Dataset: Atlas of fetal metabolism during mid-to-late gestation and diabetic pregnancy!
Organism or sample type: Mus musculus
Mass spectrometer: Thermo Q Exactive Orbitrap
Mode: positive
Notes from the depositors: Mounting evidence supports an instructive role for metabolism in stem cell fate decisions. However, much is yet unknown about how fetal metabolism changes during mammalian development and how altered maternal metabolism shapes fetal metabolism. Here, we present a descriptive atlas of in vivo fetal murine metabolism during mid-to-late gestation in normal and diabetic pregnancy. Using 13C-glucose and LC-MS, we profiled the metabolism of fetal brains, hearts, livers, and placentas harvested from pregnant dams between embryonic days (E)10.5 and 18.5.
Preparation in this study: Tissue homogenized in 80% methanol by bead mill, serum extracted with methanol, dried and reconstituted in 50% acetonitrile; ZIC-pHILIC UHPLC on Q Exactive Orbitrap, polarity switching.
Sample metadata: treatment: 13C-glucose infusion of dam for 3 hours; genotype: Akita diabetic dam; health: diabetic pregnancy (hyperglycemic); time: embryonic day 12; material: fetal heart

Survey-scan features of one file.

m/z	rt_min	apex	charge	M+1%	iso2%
366.8210	18.86	4.4e4	-	-	-
612.7594	18.86	3.3e4	-	-	-
388.8028	18.86	2.8e4	-	-	-
268.8631	18.86	2.1e4	-	-	-
490.8215	18.86	1.7e4	-	-	-
450.8036	18.86	1.4e4	-	-	-
796.6974	18.86	1.3e4	-	-	-
550.7588	18.86	1.2e4	-	-	-
634.7404	18.86	1.2e4	-	-	-
734.6979	18.86	1.1e4	-	-	-
368.8188	18.86	9.8e3	-	-	-
144.8807	18.86	9.7e3	-	-	-
472.7859	18.86	9.7e3	-	-	-
212.1147	18.86	9.3e3	-	-	-
122.9455	18.92	1.7e5	-	-	-
344.8391	18.92	8.6e4	-	-	-
80.9543	18.92	5.7e4	-	-	-
306.8832	18.92	5.5e4	-	-	-
244.8831	18.92	4.8e4	-	-	-
590.7776	18.92	4.3e4	-	-	-
382.7951	18.92	4.2e4	-	-	-
428.8212	18.92	4.1e4	-	-	-
224.9122	18.92	3.5e4	-	-	-
712.7155	18.92	2.5e4	-	-	-
160.8784	18.92	2.1e4	-	-	-
346.8368	18.92	1.9e4	-	-	-
528.7774	18.92	1.9e4	-	-	-
124.9436	18.92	1.5e4	-	-	-
284.8755	18.92	1.4e4	-	-	-
160.9066	18.92	1.4e4	-	-	-
222.9015	18.92	1.4e4	-	-	-
466.7773	18.92	1.4e4	-	-	-
144.9334	18.92	1.2e4	-	-	-
160.8469	18.92	1.2e4	-	-	-
678.7088	18.92	1.1e4	-	-	-
630.7320	18.92	1.1e4	-	-	-
94.9192	18.92	1.0e4	-	-	-
750.6709	18.92	1.0e4	-	-	-
228.0063	18.92	9.6e3	-	-	-
790.6895	18.92	9.1e3	-	-	-
526.7151	18.92	8.7e3	-	-	-
834.6532	18.92	8.3e3	-	-	-
488.7602	18.92	8.0e3	-	-	-
444.7697	18.92	7.8e3	-	-	-
714.7142	18.92	7.8e3	-	-	-
814.6686	18.92	6.7e3	-	-	-
290.2683	18.92	5.2e3	-	-	-
282.8389	18.97	1.8e5	-	-	-
260.8571	18.97	1.7e5	-	-	-
202.8917	18.97	6.6e4	-	-	-
322.8314	18.97	4.8e4	-	-	-
444.7951	18.97	4.7e4	-	-	-
262.8551	18.97	3.9e4	-	-	-
284.8370	18.97	3.7e4	-	-	-
79.9902	18.97	3.5e4	-	-	-
628.7335	18.97	3.1e4	-	-	-
406.8394	18.97	2.6e4	-	-	-
506.7956	18.97	2.4e4	-	-	-
324.8549	18.97	2.2e4	-	-	-
384.7927	18.97	1.6e4	-	-	-
176.9006	18.97	1.5e4	-	-	-
706.7067	18.97	1.5e4	-	-	-
94.9400	18.97	1.5e4	-	-	-
812.6714	18.97	1.4e4	-	-	-
690.7324	18.97	1.4e4	-	-	-
650.7150	18.97	1.3e4	-	-	-
176.8665	18.97	1.3e4	-	-	-
566.7331	18.97	1.2e4	-	-	-
912.6274	18.97	1.2e4	-	-	-
324.8294	18.97	1.2e4	-	-	-
351.1306	18.97	9.9e3	-	-	-
340.8037	18.97	9.9e3	-	-	-
504.7339	18.97	9.6e3	-	-	-
430.8191	18.97	8.7e3	-	-	-
94.9052	18.97	8.7e3	-	-	-
183.9190	18.97	8.6e3	-	-	-
246.8817	18.97	7.9e3	-	-	-
594.7277	18.97	7.2e3	-	-	-
586.7415	18.97	6.7e3	-	-	-
717.6970	18.97	6.5e3	-	-	-
113.0712	18.97	5.8e3	-	-	-
83.0609	18.97	5.5e3	-	-	-
96.9281	19.03	2.1e5	-	-	-
298.8128	19.03	1.5e5	-	-	-
276.8310	19.03	1.3e5	-	-	-
322.8572	19.03	9.5e4	-	-	-
360.8129	19.03	8.9e4	-	-	-
218.8655	19.03	7.4e4	-	-	-
243.9801	19.03	7.4e4	-	-	-
232.8413	19.03	7.3e4	-	-	-
338.8311	19.03	6.9e4	-	-	-
277.0943	19.03	6.1e4	1	14	-
238.8751	19.03	5.5e4	-	-	-
140.9174	19.03	4.8e4	-	-	-
606.7516	19.03	4.2e4	-	-	-
300.8109	19.03	4.1e4	-	-	-
89.0690	19.03	4.1e4	-	-	-
278.8291	19.03	4.0e4	-	-	-
460.7692	19.03	3.8e4	-	-	-
338.8053	19.03	3.3e4	-	-	-
422.8133	19.03	3.3e4	-	-	-
644.7073	19.03	3.2e4	1	23	49
180.8712	19.03	3.1e4	-	-	-
728.6892	19.03	2.7e4	1	36	39
522.7696	19.03	2.7e4	-	-	-
362.8109	19.03	2.4e4	-	-	-
421.1724	19.03	2.1e4	-	-	-
234.8395	19.03	1.9e4	-	-	-
608.7495	19.03	1.7e4	-	-	-
164.8974	19.03	1.6e4	-	-	-
290.0040	19.03	1.5e4	-	-	-
446.7932	19.03	1.3e4	-	-	-
400.7672	19.03	1.2e4	-	-	-
592.7759	19.03	1.1e4	-	-	-
482.7519	19.03	1.1e4	-	-	-
766.6441	19.03	1.1e4	-	-	-
830.6444	19.03	1.1e4	-	-	-
245.9785	19.03	1.0e4	-	-	-
866.6002	19.03	9.1e3	-	-	-
98.9262	19.03	9.0e3	-	-	-
130.9517	19.03	8.8e3	-	-	-
636.7187	19.03	8.1e3	-	-	-
508.7934	19.03	7.3e3	-	-	-
850.6266	19.03	6.9e3	-	-	-
737.6742	19.03	6.5e3	-	-	-
89.0714	19.03	6.5e3	-	-	-
530.7753	19.03	6.3e3	-	-	-
198.9225	19.09	5.0e4	-	-	-
240.8860	19.09	2.7e4	-	-	-
354.7790	19.09	1.9e4	-	-	-
404.7771	19.09	1.8e4	-	-	-
143.9266	19.09	1.8e4	-	-	-
462.7672	19.09	1.7e4	-	-	-
176.8488	19.09	1.4e4	-	-	-
240.8732	19.09	1.2e4	-	-	-
524.7674	19.09	1.1e4	-	-	-
424.8110	19.09	1.0e4	-	-	-
104.0087	19.09	8.4e3	-	-	-
944.5751	19.09	7.3e3	-	-	-
930.5968	19.09	6.9e3	-	-	-
679.7104	19.09	6.9e3	-	-	-
406.7751	19.09	6.6e3	-	-	-
694.6824	19.09	6.6e3	-	-	-
676.7061	19.09	6.3e3	-	-	-
724.6791	19.09	6.0e3	-	-	-
288.0062	19.14	7.6e4	-	-	-
232.0399	19.14	4.1e4	-	-	-
622.7255	19.14	3.9e4	-	-	-
398.7694	19.14	2.4e4	-	-	-
544.7515	19.14	2.2e4	-	-	-
744.6627	19.14	1.9e4	1	38	65
828.6456	19.14	1.4e4	-	-	-
666.6892	19.14	1.2e4	-	-	-
806.6624	19.14	1.2e4	-	-	-
760.6373	19.14	1.1e4	-	-	-
582.7067	19.14	1.0e4	-	-	-
928.6020	19.14	9.8e3	-	-	-
250.0614	19.14	8.6e3	-	-	-
546.7495	19.14	8.3e3	-	-	-
686.6962	19.14	7.8e3	-	-	-
637.7188	19.14	7.7e3	-	-	-
667.7200	19.14	7.4e3	-	-	-
695.6837	19.14	6.9e3	-	-	-
708.7054	19.14	6.3e3	-	-	-
624.7235	19.20	1.9e4	1	45	49
250.0640	19.20	1.2e4	-	-	-
662.6790	19.20	1.1e4	-	-	-
722.6804	19.20	1.1e4	-	-	-
844.6196	19.20	1.0e4	-	-	-
682.6620	19.20	8.7e3	-	-	-
562.7229	19.20	8.5e3	-	-	-
250.0944	19.20	8.3e3	-	-	-
782.6180	19.20	8.3e3	-	-	-
675.7064	19.20	8.0e3	-	-	-
822.6376	19.20	7.6e3	-	-	-
726.6833	19.20	7.2e3	-	-	-
846.6182	19.20	6.9e3	-	-	-
684.6929	19.20	6.1e3	-	-	-
212.0583	19.26	3.0e4	-	-	-
279.0925	19.26	9.0e3	-	-	-
762.6357	19.26	7.8e3	-	-	-
250.0397	19.26	6.8e3	-	-	-
860.5925	19.26	5.8e3	-	-	-
660.6809	19.31	2.2e4	-	-	-
560.7251	19.31	1.6e4	-	-	-
633.7150	19.31	6.0e3	-	-	-
115.0949	19.37	6.1e3	-	-	-
250.0057	19.43	7.4e3	-	-	-
256.8612	19.43	6.2e3	-	-	-
378.7848	19.49	2.0e4	-	-	-
538.7434	19.49	1.9e4	-	-	-
316.7847	19.49	1.6e4	-	-	-
420.7510	19.49	1.4e4	-	-	-
197.1533	19.49	5.2e3	-	-	-
438.7873	19.54	3.2e4	-	-	-
476.7432	19.54	2.7e4	-	-	-
638.6990	19.54	2.4e4	-	-	-
640.6979	19.54	1.4e4	-	-	-
440.7854	19.54	1.1e4	-	-	-
414.7437	19.54	1.0e4	-	-	-
540.7416	19.54	8.7e3	-	-	-
738.6532	19.54	7.4e3	-	-	-
422.7490	19.54	5.4e3	-	-	-
156.9806	19.54	5.0e3	-	-	-
376.7869	19.60	5.6e4	-	-	-
314.7867	19.60	4.4e4	-	-	-
340.8291	19.60	2.3e4	-	-	-
212.0509	19.60	1.4e4	-	-	-
478.7414	19.60	1.2e4	-	-	-
418.7553	19.60	1.0e4	-	-	-
576.6984	19.60	9.7e3	-	-	-
676.6543	19.60	7.8e3	-	-	-
370.7531	19.60	7.2e3	-	-	-
198.0068	19.60	6.2e3	-	-	-
212.0132	19.66	3.0e4	-	-	-
336.8097	19.66	1.6e4	-	-	-
290.8315	19.66	1.3e4	-	-	-
438.7503	19.66	9.1e3	-	-	-
454.7242	19.66	8.7e3	-	-	-
218.1024	19.66	8.6e3	-	-	-
387.9625	19.66	7.3e3	-	-	-
332.7881	19.71	1.4e4	-	-	-
234.8651	19.71	1.3e4	-	-	-
372.7781	19.71	9.8e3	-	-	-
402.7814	19.71	7.6e3	-	-	-
198.8984	19.71	6.5e3	-	-	-
520.6940	19.71	6.2e3	-	-	-
376.8020	19.71	6.2e3	-	-	-
252.8408	19.71	6.2e3	-	-	-
236.8632	19.71	6.0e3	-	-	-
250.8070	19.71	5.8e3	-	-	-
258.2418	19.71	5.7e3	-	-	-
254.8646	19.77	2.4e4	-	-	-
250.8430	19.77	2.4e4	-	-	-
320.8362	19.77	1.6e4	-	-	-
212.8517	19.77	1.2e4	-	-	-
216.9092	19.77	1.1e4	-	-	-
212.9116	19.77	8.4e3	-	-	-
360.8283	19.77	7.9e3	-	-	-
282.8802	19.77	7.1e3	-	-	-
172.9193	19.83	2.8e4	-	-	-
194.8768	19.83	2.8e4	-	-	-
218.8911	19.83	2.5e4	-	-	-
152.9200	19.83	2.0e4	-	-	-
137.9801	19.83	1.9e4	-	-	-
274.8578	19.83	1.5e4	-	-	-
174.8958	19.83	1.4e4	-	-	-
356.8033	19.83	1.3e4	-	-	-
371.9886	19.83	9.3e3	-	-	-
220.8895	19.83	8.4e3	-	-	-
154.9178	19.83	6.9e3	-	-	-
574.8041	19.83	6.9e3	-	-	-
235.9027	19.83	6.8e3	-	-	-
234.8338	19.83	6.4e3	-	-	-
332.8414	19.83	6.3e3	-	-	-
260.8982	19.83	6.2e3	-	-	-
504.7194	19.83	6.2e3	-	-	-
208.9385	19.83	5.9e3	-	-	-
442.7737	19.83	5.7e3	-	-	-
250.8966	19.83	5.7e3	-	-	-
277.1987	19.83	5.0e3	-	-	-
209.0686	19.88	5.1e4	-	-	-
212.1312	19.88	4.1e4	-	-	-
238.8908	19.88	2.7e4	-	-	-
142.0264	19.88	1.7e4	-	-	-
316.8146	19.88	1.7e4	-	-	-
516.8422	19.88	1.1e4	-	-	-
422.7757	19.88	8.3e3	-	-	-
304.8621	19.88	7.7e3	-	-	-
182.9487	19.88	7.6e3	-	-	-
112.9314	19.88	7.3e3	-	-	-
316.8677	19.88	7.1e3	-	-	-
234.8695	19.94	3.0e4	-	-	-
196.8779	19.94	1.8e4	-	-	-
300.8408	19.94	1.7e4	-	-	-
258.8838	19.94	1.6e4	-	-	-
157.9794	19.94	8.8e3	-	-	-
406.8019	19.94	7.7e3	-	-	-
461.1377	19.94	5.1e3	-	-	-
218.0421	19.94	4.9e3	-	-	-
156.9453	19.99	3.5e4	-	-	-
272.0325	19.99	3.0e4	-	-	-
222.9169	19.99	2.9e4	-	-	-
178.9028	19.99	2.7e4	-	-	-
136.9461	19.99	2.2e4	-	-	-
153.9576	19.99	1.9e4	-	-	-
212.1249	19.99	1.8e4	-	-	-
219.9291	19.99	1.5e4	-	-	-
200.9353	19.99	1.3e4	-	-	-
228.0064	19.99	1.2e4	-	-	-
234.9224	19.99	1.0e4	-	-	-
244.9248	19.99	1.0e4	-	-	-
211.9570	19.99	8.8e3	-	-	-
312.0249	19.99	8.7e3	-	-	-
356.0148	19.99	7.0e3	-	-	-
290.9097	19.99	6.9e3	-	-	-
235.9566	19.99	6.5e3	-	-	-
306.0080	19.99	6.4e3	-	-	-
344.8549	19.99	5.6e3	-	-	-
83.0609	19.99	5.3e3	-	-	-
371.9784	19.99	4.9e3	-	-	-
220.8959	19.99	4.9e3	-	-	-
258.8520	19.99	4.8e3	-	-	-
202.9177	20.06	2.8e4	-	-	-
212.0745	20.06	2.0e4	-	-	-
180.9039	20.06	1.8e4	-	-	-
158.9218	20.06	1.7e4	-	-	-
284.8667	20.06	1.7e4	-	-	-
242.9098	20.06	1.6e4	-	-	-
500.8686	20.06	1.3e4	-	-	-
196.9378	20.06	9.0e3	-	-	-
212.1212	20.06	7.7e3	-	-	-
204.9153	20.06	6.6e3	-	-	-
152.9236	20.06	5.9e3	-	-	-
377.9963	20.06	5.4e3	-	-	-
128.0819	20.06	5.1e3	-	-	-
129.0659	20.06	4.6e3	-	-	-
218.8954	20.11	4.0e4	-	-	-
250.8912	20.11	1.7e4	-	-	-
312.8912	20.11	1.0e4	-	-	-
266.9066	20.11	9.2e3	-	-	-
308.8830	20.11	9.1e3	-	-	-
228.9098	20.11	7.2e3	-	-	-
296.8842	20.11	6.8e3	-	-	-
289.9336	20.11	5.6e3	-	-	-
378.8710	20.11	5.2e3	-	-	-
169.0970	20.11	4.8e3	-	-	-
344.8836	20.11	4.6e3	-	-	-
230.1745	20.11	4.4e3	-	-	-
276.8854	20.11	4.4e3	-	-	-
212.0622	20.17	5.7e4	-	-	-
278.9121	20.17	6.5e3	-	-	-
312.8995	20.17	5.0e3	-	-	-
152.0704	20.17	4.6e3	-	-	-
191.1103	20.23	8.6e3	-	-	-
159.1490	20.23	5.0e3	-	-	-
412.0247	20.23	3.7e3	-	-	-
212.1750	20.28	2.5e4	-	-	-
213.1322	20.28	4.5e3	-	-	-
484.8944	20.35	1.4e4	-	-	-
187.9447	20.35	7.2e3	-	-	-
99.0557	20.35	5.5e3	-	-	-
144.0428	20.35	5.0e3	-	-	-
186.9116	20.40	6.3e3	-	-	-
206.1023	20.40	5.7e3	-	-	-
147.1127	20.40	3.7e3	-	-	-
212.1362	20.46	2.3e4	-	-	-
212.1159	20.46	2.3e4	-	-	-
280.9109	20.46	1.1e4	-	-	-
321.9118	20.46	8.0e3	-	-	-
328.9097	20.46	6.4e3	-	-	-
182.0287	20.46	5.0e3	-	-	-
266.9219	20.46	4.4e3	-	-	-
227.1385	20.46	3.8e3	-	-	-
168.9459	20.52	5.8e4	-	-	-
228.9506	20.52	2.4e4	-	-	-
226.9360	20.52	2.3e4	-	-	-
198.9616	20.52	1.4e4	-	-	-
250.9328	20.52	1.4e4	-	-	-
145.0187	20.52	1.4e4	-	-	-
262.9381	20.52	1.1e4	-	-	-
106.9718	20.52	7.2e3	-	-	-
298.9210	20.52	5.0e3	-	-	-
226.1073	20.52	4.8e3	-	-	-
272.2578	20.52	4.4e3	-	-	-
186.9439	20.57	4.9e4	-	-	-
212.1317	20.57	3.9e4	-	-	-
164.9299	20.57	2.7e4	-	-	-
140.0211	20.57	7.5e3	-	-	-
102.0133	20.57	7.4e3	-	-	-
284.9198	20.57	6.6e3	-	-	-
133.0971	20.57	6.4e3	-	-	-
171.1202	20.57	5.3e3	-	-	-
103.0869	20.57	5.1e3	-	-	-
161.9986	20.57	5.0e3	-	-	-
174.0759	20.57	4.1e3	-	-	-
212.0600	20.63	6.5e4	1	7	-
274.9356	20.63	7.5e3	-	-	-
334.0478	20.63	7.4e3	-	-	-
300.9096	20.63	5.7e3	-	-	-
112.0759	20.63	5.0e3	-	-	-
123.0072	20.63	4.5e3	-	-	-
212.1391	20.69	1.5e4	-	-	-
380.1905	20.69	1.0e4	-	-	-
212.1201	20.69	8.4e3	-	-	-
187.1439	20.69	4.7e3	-	-	-
196.1258	20.69	4.2e3	-	-	-
206.9433	20.74	2.4e4	-	-	-
180.9638	20.74	1.8e4	-	-	-
212.0705	20.74	1.7e4	-	-	-
155.9900	20.74	4.3e3	-	-	-
140.9713	20.81	5.9e4	-	-	-
203.9556	20.81	3.6e4	-	-	-
184.9611	20.81	1.7e4	-	-	-
292.9074	20.81	1.0e4	-	-	-
244.9400	20.81	6.4e3	-	-	-
200.1835	20.81	5.7e3	-	-	-
137.0248	20.81	5.6e3	-	-	-
405.1987	20.81	5.4e3	-	-	-
277.1987	20.81	4.3e3	-	-	-
